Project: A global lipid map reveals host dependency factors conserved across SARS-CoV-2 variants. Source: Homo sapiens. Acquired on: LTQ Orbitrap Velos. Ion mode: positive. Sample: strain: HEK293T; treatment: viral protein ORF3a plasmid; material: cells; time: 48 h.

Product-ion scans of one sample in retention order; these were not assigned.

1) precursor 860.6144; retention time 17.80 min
• 110.021 4
• 120.966 16
• 146.983 2
• 207.999 100
• 264.269 6
• 283.020 4
• 443.255 2
• 652.539 3
• 653.551 18
• 674.521 4
• 675.534 17
• 677.553 3
• 801.544 5

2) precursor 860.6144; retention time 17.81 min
• 207.969 35
• 258.121 6
• 518.478 18
• 536.512 13
• 603.525 13
• 652.575 6
• 653.624 42
• 674.609 25
• 675.604 100
• 762.635 15
• 772.670 22
• 773.557 73
• 778.663 28
• 801.617 31

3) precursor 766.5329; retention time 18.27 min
• 95.086 3
• 133.087 3
• 146.982 47
• 184.074 100
• 291.233 3
• 339.291 3
• 340.293 5
• 341.297 3
• 561.489 16
• 583.471 40
• 624.510 2
• 625.510 14
• 707.463 11

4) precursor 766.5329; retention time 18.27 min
• 184.019 13
• 583.505 21
• 623.561 9
• 624.618 13
• 625.548 89
• 707.472 100
• 749.506 11

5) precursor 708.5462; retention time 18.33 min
• 184.074 100
• 184.098 3
• 185.078 27
• 186.078 12

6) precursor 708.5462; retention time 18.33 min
• 184.071 100
• 185.064 29
• 186.064 13

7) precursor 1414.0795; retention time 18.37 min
• 706.586 66
• 707.605 100
• 708.570 55
• 720.631 8
• 721.606 15
• 722.608 8
• 889.531 4
• 890.648 6
• 891.641 4
• 1355.114 5

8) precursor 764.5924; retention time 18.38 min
• 95.086 3
• 104.107 29
• 107.087 3
• 184.074 100
• 195.164 3
• 226.766 3
• 317.040 3
• 337.278 4
• 339.291 10
• 387.730 3
• 524.409 3
• 623.506 25
• 746.556 5
• 761.239 3

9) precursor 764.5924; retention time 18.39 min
• 184.103 8
• 577.533 3
• 579.678 4
• 623.570 100
• 705.762 4
• 706.636 42
• 735.283 3
• 746.594 15

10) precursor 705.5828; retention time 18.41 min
• 184.074 100
• 185.078 25
• 186.078 12

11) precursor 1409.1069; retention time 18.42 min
• 685.680 3
• 703.548 76
• 704.717 2
• 706.502 97
• 707.281 2
• 717.521 4
• 720.567 11
• 830.520 2
• 886.784 2
• 887.743 2
• 888.971 26
• 889.649 100
• 1350.104 2

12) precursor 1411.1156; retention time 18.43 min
• 703.546 36
• 704.600 49
• 705.672 39
• 706.658 50
• 707.587 95
• 708.622 41
• 719.724 4
• 720.567 11
• 721.734 6
• 722.613 5
• 888.661 12
• 889.737 52
• 890.671 100
• 891.681 69

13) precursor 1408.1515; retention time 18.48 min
• 367.138 3
• 685.952 3
• 686.774 7
• 703.612 70
• 704.647 100
• 705.584 58
• 718.663 4
• 808.051 2
• 886.636 46
• 887.702 79
• 888.684 54
• 1390.225 3

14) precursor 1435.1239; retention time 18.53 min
• 703.558 62
• 717.670 3
• 732.575 81
• 746.642 10
• 886.636 2
• 914.019 3
• 915.583 100
• 916.343 3

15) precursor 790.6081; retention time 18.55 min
• 184.030 47
• 262.244 9
• 524.415 5
• 591.596 11
• 603.697 5
• 604.566 7
• 605.567 47
• 610.785 15
• 628.686 7
• 649.531 100
• 730.761 3
• 731.701 5
• 732.578 52
• 773.658 3

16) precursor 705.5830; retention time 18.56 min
• 184.074 100
• 185.078 28
• 186.078 11

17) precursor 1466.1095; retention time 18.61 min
• 732.551 65
• 733.595 100
• 734.581 56
• 746.621 9
• 747.599 15
• 748.592 9
• 915.860 3
• 916.693 5
• 917.656 4
• 1407.104 6

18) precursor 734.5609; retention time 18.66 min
• 184.061 100
• 185.074 29
• 186.069 12

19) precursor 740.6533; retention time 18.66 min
• 184.074 100
• 185.078 24
• 186.078 10

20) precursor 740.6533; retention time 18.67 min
• 184.057 100
• 185.037 26
• 186.138 10
• 599.624 9
• 681.576 4
• 710.844 2
• 722.660 20

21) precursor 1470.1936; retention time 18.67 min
• 720.595 3
• 732.492 81
• 733.468 3
• 738.565 63
• 746.549 8
• 752.671 3
• 914.173 3
• 915.522 100
• 916.387 3

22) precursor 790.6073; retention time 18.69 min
• 184.041 50
• 506.326 4
• 524.416 8
• 604.667 4
• 605.609 6
• 649.574 21
• 731.754 7
• 732.540 100
• 733.463 4

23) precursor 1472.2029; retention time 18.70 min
• 732.572 53
• 733.597 78
• 734.596 39
• 738.707 37
• 739.730 67
• 740.774 27
• 746.517 5
• 747.608 8
• 748.603 4
• 753.722 3
• 915.091 8
• 915.838 49
• 916.713 100
• 917.668 64

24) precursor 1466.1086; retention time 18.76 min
• 731.533 3
• 732.571 65
• 733.570 100
• 734.554 58
• 746.563 9
• 747.540 14
• 748.542 10
• 915.584 3
• 916.642 8
• 917.657 5
• 1407.095 5

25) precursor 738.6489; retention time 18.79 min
• 184.061 100
• 185.055 14
• 721.674 16

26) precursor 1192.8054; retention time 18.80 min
• 839.296 15
• 841.440 19
• 897.668 36
• 899.732 17
• 989.752 37
• 1006.218 19
• 1007.417 88
• 1045.718 54
• 1062.040 20
• 1063.454 100
• 1101.818 43
• 1117.940 29
• 1119.144 49
• 1119.771 55

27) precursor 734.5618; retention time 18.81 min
• 184.091 100
• 185.075 25
• 186.074 13
• 350.201 3
• 482.485 5

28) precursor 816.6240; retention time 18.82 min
• 605.635 3
• 630.565 3
• 631.701 23
• 675.670 13
• 718.751 2
• 756.804 3
• 758.027 13
• 758.653 100
• 797.783 2
• 798.675 2

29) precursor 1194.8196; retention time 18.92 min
• 563.336 23
• 619.397 29
• 675.469 46
• 727.822 14
• 729.252 69
• 731.518 65
• 784.563 58
• 785.490 55
• 787.594 12
• 841.116 100
• 843.569 11
• 897.060 52
• 899.658 12
• 953.397 10

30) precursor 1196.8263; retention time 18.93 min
• 219.175 58
• 563.229 66
• 564.232 100
• 565.235 46
• 619.291 34
• 620.295 60
• 621.297 36
• 675.354 29
• 676.358 61
• 677.361 46
• 731.418 29
• 732.420 73
• 733.424 56
• 901.611 32
